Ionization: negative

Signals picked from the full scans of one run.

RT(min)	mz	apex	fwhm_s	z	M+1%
16.08	725.417	2.3e1	5	-	-
16.10	485.277	3.3e1	9	-	-
16.10	123.905	9.9e0	5	-	-
16.10	494.097	9.1e0	5	-	-
16.11	707.449	3.2e1	10	-	-
16.11	925.213	2.7e1	4	-	-
16.11	468.306	1.2e1	4	-	-
16.12	114.932	2.6e1	5	-	-
16.12	743.473	1.2e1	5	-	-
16.12	406.668	9.1e0	3	-	-
16.12	599.366	8.1e0	3	-	-
16.13	325.177	3.2e1	18	-	-
16.13	306.744	1.8e1	6	-	-
16.13	308.752	1.4e1	4	-	-
16.13	299.784	9.1e0	4	-	-
16.13	485.254	1.6e1	6	-	-
16.13	208.822	1.5e1	8	-	-
16.14	201.856	3.1e1	5	-	-
16.14	198.857	2.0e1	5	-	-
16.14	806.598	1.2e1	5	-	-
16.14	145.921	9.0e0	4	-	-
16.14	675.373	4.5e0	5	-	-
16.15	656.494	2.3e1	3	-	-
16.15	668.500	8.1e0	5	-	-
16.15	221.835	8.1e0	6	-	-
16.16	272.784	1.5e1	10	-	-
16.17	160.842	1.9e1	16	-	-
16.17	102.935	1.7e1	5	-	-
16.17	699.490	1.4e1	5	-	-
16.17	277.151	7.1e0	5	-	-
16.17	164.841	5.1e0	4	-	-
16.18	925.214	2.1e1	5	-	-
16.18	114.934	2.0e1	6	-	-
16.18	263.155	2.0e1	4	-	-
16.18	669.486	9.1e0	6	-	-
16.19	218.821	2.6e1	2	-	-
16.19	294.174	7.2e0	3	-	-
16.19	335.774	5.2e0	4	-	-
16.20	713.152	1.9e1	3	-	-
16.20	195.807	1.9e1	5	-	-
16.20	236.812	1.6e1	5	-	-
16.22	126.928	1.6e1	5	-	-
16.22	109.932	8.1e0	5	-	-
16.22	137.888	4.1e0	3	-	-
16.23	471.308	6.1e0	5	-	-
16.24	198.863	1.7e1	7	-	-
16.24	199.801	1.5e1	4	-	-
16.24	132.924	9.1e0	3	-	-
16.24	495.318	6.1e0	4	-	-
16.25	216.848	2.9e1	5	-	-
16.25	715.155	1.2e1	4	-	-
16.25	232.826	8.1e0	4	-	-
16.26	216.851	2.2e1	8	-	-
16.26	667.499	1.4e1	5	-	-
16.27	114.938	2.0e1	6	-	-
16.28	183.852	1.3e1	7	-	-
16.28	407.269	1.3e1	5	-	-
16.29	219.834	1.1e1	7	-	-
16.30	772.377	8.1e0	4	-	-
16.30	310.741	8.1e0	5	-	-
16.30	485.268	2.9e1	9	-	-
16.30	454.340	1.3e1	4	-	-
16.30	123.898	7.1e0	5	-	-
16.31	406.257	3.4e1	7	-	-
16.31	707.454	2.3e1	7	-	-
16.31	118.927	1.6e1	3	-	-
16.31	185.860	9.3e0	5	-	-
16.32	813.349	8.1e0	2	-	-
16.32	169.876	7.4e0	5	-	-
16.33	574.420	2.1e1	6	1	57
16.33	926.217	1.9e1	5	-	-
16.33	407.261	1.8e1	5	-	-
16.34	153.868	9.1e0	8	-	-
16.35	201.857	3.2e1	4	-	-
16.35	218.821	2.9e1	9	-	-
16.35	222.833	1.4e1	7	-	-
16.35	691.527	1.2e1	8	-	-
16.35	167.867	9.1e0	5	-	-
16.35	686.486	1.8e1	11	-	-
16.35	199.803	1.8e1	3	-	-
16.35	543.430	8.1e0	5	-	-
16.35	745.467	7.1e0	5	-	-
16.36	927.212	9.1e0	7	-	-
16.37	695.541	1.1e1	3	-	-
16.37	433.336	9.1e0	3	-	-
16.38	481.330	2.8e1	4	-	-
16.39	220.820	1.4e1	4	-	-
16.40	597.385	1.4e1	5	-	-
16.40	182.984	1.1e1	5	-	-
16.40	368.959	7.1e0	4	-	-
16.40	144.920	3.3e1	12	-	-
16.40	637.125	1.2e1	3	-	-
16.40	311.164	7.1e0	3	-	-
16.41	102.935	1.3e1	3	-	-
16.41	425.098	9.1e0	5	-	-
16.42	201.850	2.8e1	6	-	-
16.42	713.177	2.7e1	21	-	-
16.42	263.158	1.7e1	3	-	-
16.43	451.326	1.9e1	6	-	-
16.43	198.861	1.9e1	8	-	-
16.43	482.329	8.1e0	2	-	-
16.45	406.266	3.3e1	4	-	-
16.45	216.850	1.9e1	5	-	-
16.46	241.794	5.1e0	5	-	-
16.46	114.937	1.9e1	7	-	-
16.46	758.427	1.8e1	2	-	-
16.46	714.168	1.8e1	7	-	-
16.46	741.427	1.1e1	4	-	-
16.46	221.830	9.1e0	4	-	-
16.47	169.877	8.1e0	4	-	-
16.49	467.312	2.2e1	5	-	-
16.50	699.492	1.4e1	5	-	-
16.51	135.897	1.8e1	4	-	-
16.52	524.331	2.5e1	3	-	-
16.52	614.464	2.1e1	8	-	-
16.52	102.933	1.8e1	4	-	-
16.52	1001.243	1.1e1	3	-	-
16.53	513.289	1.3e1	4	-	-
16.54	160.841	3.1e1	5	-	-
16.54	667.506	2.0e1	6	-	-
16.54	236.812	1.5e1	6	-	-
16.54	553.288	9.1e0	6	-	-
16.55	901.666	3.2e1	17	-	-
16.55	120.995	2.5e1	5	-	-
16.55	423.334	9.2e0	4	-	-
16.56	125.928	1.7e1	5	-	-
16.56	789.193	1.1e1	7	-	-
16.57	132.867	1.1e1	5	-	-
16.57	845.606	1.0e1	5	-	-
16.57	711.477	3.1e1	9	-	-
16.57	902.662	2.4e1	19	-	-
16.57	485.268	2.3e1	4	-	-
16.57	264.164	1.0e1	4	-	-
16.57	145.925	7.1e0	5	-	-
16.58	235.814	9.1e0	7	-	-
16.59	218.820	2.6e1	14	-	-
16.59	125.930	2.1e1	7	-	-
16.59	1001.221	9.1e0	6	-	-
16.60	197.808	2.2e1	10	-	-
16.60	222.841	1.4e1	5	-	-
16.60	135.894	1.2e1	4	-	-
16.61	714.459	2.6e1	7	-	-
16.62	727.481	1.5e1	5	-	-
16.62	406.269	3.0e1	7	-	-
16.62	681.515	2.7e1	7	-	-
16.63	368.980	8.1e0	4	-	-
16.64	299.256	6.1e0	5	-	-
16.64	831.533	5.1e0	4	-	-
16.66	144.922	3.3e1	5	-	-
16.66	903.677	1.0e1	3	-	-
16.66	120.896	5.1e0	4	-	-
16.67	339.197	1.1e1	5	-	-
16.67	368.966	8.8e0	4	-	-
16.67	670.461	8.1e0	5	-	-
16.67	811.146	8.1e0	5	-	-
16.68	135.889	1.9e1	5	-	-
16.68	277.138	1.5e1	5	-	-
16.68	1119.820	7.1e0	4	-	-
16.68	714.485	2.0e1	5	-	-
16.68	695.538	1.6e1	4	-	-
16.68	887.696	1.4e1	3	-	-
16.68	160.844	1.1e1	4	-	-
16.69	926.204	2.8e1	4	-	-
16.69	585.370	1.0e1	4	-	-
16.69	183.851	6.1e0	7	-	-
16.70	901.664	3.5e1	3	-	-
16.70	184.861	2.4e1	4	-	-
16.70	201.854	2.4e1	5	-	-
16.71	713.157	3.0e1	6	-	-
16.71	236.815	1.5e1	4	-	-
16.72	201.857	2.3e1	8	-	-
16.72	125.925	2.1e1	3	-	-
16.72	135.894	1.6e1	6	-	-
16.72	220.823	1.3e1	3	-	-
16.73	509.327	2.9e1	6	-	-
16.73	495.313	2.5e1	8	-	-
16.73	114.931	1.4e1	3	-	-
16.73	197.850	6.7e0	4	-	-
16.73	176.837	6.1e0	5	-	-
16.73	263.164	2.4e1	9	-	-
16.73	482.318	1.0e1	8	-	-
16.73	1001.230	9.8e0	4	-	-
16.73	102.937	8.0e0	5	-	-
16.74	691.531	2.2e1	4	-	-
16.74	523.339	1.8e1	3	-	-
16.75	1002.269	1.3e1	6	-	-
16.75	198.858	1.2e1	5	-	-
16.75	132.989	1.0e1	4	-	-
16.77	887.690	1.7e1	4	-	-
16.77	789.196	1.4e1	6	-	-
16.79	406.265	3.2e1	6	-	-
16.79	901.663	3.2e1	8	-	-
16.79	135.890	1.8e1	6	-	-
16.79	917.613	1.5e1	5	-	-
16.79	1003.244	1.0e1	6	-	-
16.79	805.621	2.0e1	5	-	-
16.80	202.851	1.3e1	5	-	-
16.80	815.595	5.1e0	5	-	-
16.81	485.274	2.9e1	9	-	-
16.81	182.987	2.0e1	7	-	-
